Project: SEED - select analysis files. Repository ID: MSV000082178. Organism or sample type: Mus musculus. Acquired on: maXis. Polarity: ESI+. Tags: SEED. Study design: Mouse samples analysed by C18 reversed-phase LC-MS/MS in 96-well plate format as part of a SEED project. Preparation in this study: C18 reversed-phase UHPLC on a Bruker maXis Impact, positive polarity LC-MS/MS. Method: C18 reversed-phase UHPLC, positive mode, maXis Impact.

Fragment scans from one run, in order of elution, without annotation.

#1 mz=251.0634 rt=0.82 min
strong (>30%): 136.0610
medium (5-30%): 119.0347 137.0646 148.0614 162.0755 188.0558 192.0510 234.9520 235.1090
weak (<5%): 86.0961 95.0618 164.0689 201.0166

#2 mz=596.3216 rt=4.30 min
strong (>30%): 156.0762 201.1221 253.1284
medium (5-30%): 86.0969 110.0708 120.0787 136.0730 141.1008 156.0994 157.0772 202.1257 216.0966 226.0840 229.1181 235.1168 242.1477 244.0902 254.1307 258.1064 284.0876 301.1133 343.1611 366.2076 372.1491 452.2190 592.3826
weak (<5%): 183.1110 185.0558 199.1799 228.1362 230.1187 355.1278 355.2336 479.2971 485.2336 581.2933

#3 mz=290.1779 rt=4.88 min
strong (>30%): 274.2151
medium (5-30%): 77.0064 81.0703 95.0875 110.0684 120.0784 147.1150 163.1337 165.0527 176.1419 246.2218 275.2196 288.1918

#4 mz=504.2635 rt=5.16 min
strong (>30%): 355.2618
medium (5-30%): 356.2650 373.2727
weak (<5%): 213.1644 371.2584 374.2754

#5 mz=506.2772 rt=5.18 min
strong (>30%): 355.2625
medium (5-30%): 213.1625 356.2656 373.2726 374.2774 413.2650

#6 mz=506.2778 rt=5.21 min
strong (>30%): 355.2621 356.2663
medium (5-30%): 213.1624 373.2733 374.2753 413.2665
weak (<5%): 159.1164 199.1468 245.1528 337.2518 357.2697

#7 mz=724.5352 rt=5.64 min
strong (>30%): 410.2895 724.5363
medium (5-30%): 96.0439 411.2939

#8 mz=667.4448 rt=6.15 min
strong (>30%): 353.1991 371.2096
medium (5-30%): 335.1885 354.2031 372.2134

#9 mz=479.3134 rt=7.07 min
strong (>30%): 479.3126
medium (5-30%): 149.0969
weak (<5%): 93.0696 95.0869 107.0856 121.0996 150.0979 165.0913 185.1302 190.1632 201.1658 255.2111 306.2749 307.2823 308.2943 397.2693 411.0114 423.3166 477.3082

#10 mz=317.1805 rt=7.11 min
strong (>30%): 95.0861 105.0690 131.0009 133.1001 149.0089 149.1322 161.1345 184.0442 201.1641 283.1618

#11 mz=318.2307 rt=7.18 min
strong (>30%): 81.0711 91.0531 93.0714 95.0849 97.1014 107.0852 109.1015 110.9757 119.0836 121.1036 123.1123 128.9845 131.0008 133.0994 135.1158 137.0950 147.1150 161.1342 189.1621 245.2221 295.1626
medium (5-30%): 67.0569 148.1229 155.0705

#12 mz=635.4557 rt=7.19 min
strong (>30%): 337.2043 355.2150
medium (5-30%): 338.2084 356.2180 635.4524

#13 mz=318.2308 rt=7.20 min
strong (>30%): 83.0857 93.0691 95.0850 107.0863 109.1008 121.1031 133.0992 139.0054 161.1311 187.1476 271.1198
medium (5-30%): 151.0424 232.1326 307.1686 309.1768

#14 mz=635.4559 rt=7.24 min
strong (>30%): 337.2039 355.2148
medium (5-30%): 338.2069 356.2194 635.4588

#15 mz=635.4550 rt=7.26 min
strong (>30%): 337.2039 355.2153
medium (5-30%): 338.2076 356.2178 635.4536
weak (<5%): 226.0687

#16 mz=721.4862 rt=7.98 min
strong (>30%): 407.2391 721.4860
medium (5-30%): 337.2329 363.2510 408.2450
weak (<5%): 338.2395 383.2474 719.4514

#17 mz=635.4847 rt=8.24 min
strong (>30%): 337.2343 633.4696 635.4850
medium (5-30%): 319.2260 338.2374
weak (<5%): 335.2211

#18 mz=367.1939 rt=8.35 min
strong (>30%): 367.1949
medium (5-30%): 97.9681 249.0803 281.1766 317.1967

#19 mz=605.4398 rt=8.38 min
strong (>30%): 605.4391
medium (5-30%): 293.2076 335.2188 336.2211
weak (<5%): 279.2256 299.1855 307.1908 317.1981 337.2278 338.2210 367.1923 602.4586 603.4088

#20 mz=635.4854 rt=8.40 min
strong (>30%): 337.2321 633.4674 635.4866
medium (5-30%): 338.2352
weak (<5%): 319.2224 335.2227 632.4625 633.3433

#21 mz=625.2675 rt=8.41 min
strong (>30%): 622.0285
medium (5-30%): 540.0051 623.0305
weak (<5%): 477.9875 558.0162

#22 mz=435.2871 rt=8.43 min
strong (>30%): 112.9991 169.0243
medium (5-30%): 81.0710 95.0838 111.1143 161.1355 203.1812 327.1858 433.3074

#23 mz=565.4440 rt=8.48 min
strong (>30%): 565.4437
medium (5-30%): 293.2077 295.2238
weak (<5%): 294.2112 296.2268

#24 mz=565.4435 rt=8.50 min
strong (>30%): 565.4434
medium (5-30%): 293.2083 295.2234
weak (<5%): 294.2116 296.2279 563.4230

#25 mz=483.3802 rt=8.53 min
strong (>30%): 481.3643 483.3800
medium (5-30%): 187.0356 453.3690 454.3690 481.2898

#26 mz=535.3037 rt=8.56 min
strong (>30%): 535.3034
weak (<5%): 257.0787 491.3199 532.3497 533.3548

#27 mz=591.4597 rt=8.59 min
strong (>30%): 591.4596
medium (5-30%): 293.2086 321.2395
weak (<5%): 95.0841 294.2108 322.2401 588.4393 589.4269

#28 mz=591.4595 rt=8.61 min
strong (>30%): 591.4598
medium (5-30%): 293.2078 321.2394
weak (<5%): 294.2116 322.2432

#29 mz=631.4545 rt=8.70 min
strong (>30%): 631.4534
medium (5-30%): 319.2254 333.2016 335.2186 336.2235 361.2343
weak (<5%): 279.2329 293.2079 320.2299 325.2111 334.2045 351.2295 362.2409 628.4464 629.4378

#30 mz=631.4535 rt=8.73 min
strong (>30%): 361.2357 631.4558
medium (5-30%): 293.2077 319.2267 333.2039 335.2160 362.2312
weak (<5%): 279.2269 280.2372 336.2198 351.2257 629.3928 629.4372

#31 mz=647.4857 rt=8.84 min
strong (>30%): 337.2347 647.4854
medium (5-30%): 333.2373 338.2370
weak (<5%): 339.2441

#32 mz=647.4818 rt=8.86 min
strong (>30%): 337.2342 647.4864
medium (5-30%): 333.2398 338.2373 645.4731
weak (<5%): 334.2438

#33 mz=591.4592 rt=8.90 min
strong (>30%): 319.2235 589.4446 591.4577
medium (5-30%): 293.2081 295.2235 306.2735 320.2253 321.2374 588.4323
weak (<5%): 291.1909 296.2286 360.2200 577.5345

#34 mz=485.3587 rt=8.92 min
strong (>30%): 483.3439 485.3598
medium (5-30%): 190.0861

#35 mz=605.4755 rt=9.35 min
strong (>30%): 605.4754
medium (5-30%): 307.2230 308.2270 321.2390
weak (<5%): 322.2405 603.4144

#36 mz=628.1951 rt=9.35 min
strong (>30%): 223.0629 299.0608 355.0696 356.0696
medium (5-30%): 73.0476 149.0447 167.0560 224.0640 225.0428 226.0421 266.9972 281.0522 282.0529 285.0079 286.0115 287.0059 297.0821 300.0628 301.0608 341.0171 357.0681 359.0283 360.0281 371.1005 372.1003 373.0954 429.0876
weak (<5%): 361.0282 430.0911

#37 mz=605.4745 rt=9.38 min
strong (>30%): 605.4752
medium (5-30%): 307.2230 321.2383
weak (<5%): 308.2261 322.2441 603.4005

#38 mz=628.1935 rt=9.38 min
strong (>30%): 223.0623 285.0090 299.0600 355.0687 356.0689
medium (5-30%): 73.0476 149.0438 167.0556 207.0294 224.0633 225.0413 266.9986 281.0499 286.0091 297.0817 300.0608 301.0564 341.0144 357.0674 359.0273 360.0269 371.1003 372.0993 373.0921 429.0862
weak (<5%): 91.0563 226.0411 430.0905 445.1165

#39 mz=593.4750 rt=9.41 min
strong (>30%): 593.4760
medium (5-30%): 337.2353 590.4446
weak (<5%): 338.2381 591.4553

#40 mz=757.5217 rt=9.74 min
strong (>30%): 757.5205
medium (5-30%): 117.0895 175.1320 233.1727 447.2911
weak (<5%): 186.1259 389.2460
